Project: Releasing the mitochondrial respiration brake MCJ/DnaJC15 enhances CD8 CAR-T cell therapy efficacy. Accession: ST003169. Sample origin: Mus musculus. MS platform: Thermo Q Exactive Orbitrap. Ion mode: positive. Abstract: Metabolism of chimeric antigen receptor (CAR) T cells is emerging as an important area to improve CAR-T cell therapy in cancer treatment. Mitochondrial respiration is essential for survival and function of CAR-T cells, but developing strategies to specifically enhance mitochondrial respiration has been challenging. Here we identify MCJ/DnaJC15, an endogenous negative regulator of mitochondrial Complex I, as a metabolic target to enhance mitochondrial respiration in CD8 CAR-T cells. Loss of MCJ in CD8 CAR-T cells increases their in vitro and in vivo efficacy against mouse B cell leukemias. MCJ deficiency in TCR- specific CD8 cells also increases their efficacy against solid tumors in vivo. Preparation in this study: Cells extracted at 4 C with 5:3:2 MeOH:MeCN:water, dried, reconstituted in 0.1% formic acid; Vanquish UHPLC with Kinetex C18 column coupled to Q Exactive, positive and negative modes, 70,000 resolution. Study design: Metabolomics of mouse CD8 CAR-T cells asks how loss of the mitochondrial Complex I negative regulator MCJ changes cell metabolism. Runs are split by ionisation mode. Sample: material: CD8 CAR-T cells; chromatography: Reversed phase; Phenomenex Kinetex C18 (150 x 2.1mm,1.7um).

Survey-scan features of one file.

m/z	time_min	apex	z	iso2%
502.900	0.61	8.3e5	-	-
638.874	0.61	7.8e5	-	-
389.433	0.61	7.6e5	-	-
177.034	0.61	7.1e5	-	-
441.917	0.61	6.8e5	-	-
571.884	0.61	6.6e5	-	-
543.889	0.61	6.5e5	-	-
465.899	0.61	6.4e5	-	-
559.904	0.61	6.1e5	-	-
262.471	0.61	5.5e5	-	-
281.003	0.61	5.4e5	-	-
232.977	0.61	5.4e5	-	-
183.000	0.61	4.7e5	-	-
201.990	0.61	1.1e6	-	-
451.902	0.61	1.0e6	-	-
131.005	0.61	1.0e6	-	-
234.940	0.61	1.0e6	-	-
384.441	0.61	1.0e6	-	-
188.050	0.61	9.4e5	-	-
189.034	0.61	9.4e5	-	-
444.420	0.61	9.2e5	-	-
398.438	0.61	8.8e5	-	-
580.890	0.61	8.4e5	-	-
365.451	0.61	8.2e5	-	-
380.899	0.61	8.1e5	-	-
545.908	0.61	8.1e5	-	-
241.487	0.61	7.7e5	-	-
190.482	0.61	7.7e5	-	-
425.925	0.61	5.8e5	-	-
420.933	0.61	5.5e5	-	-
610.879	0.62	1.1e6	-	-
271.476	0.62	1.1e6	-	-
149.003	0.62	1.1e6	-	-
345.917	0.62	1.0e6	-	-
391.922	0.62	1.0e6	-	-
468.892	0.62	9.9e5	-	-
214.953	0.62	9.6e5	-	-
292.925	0.62	9.3e5	-	-
281.439	0.62	8.0e5	-	-
342.943	0.62	7.9e5	-	-
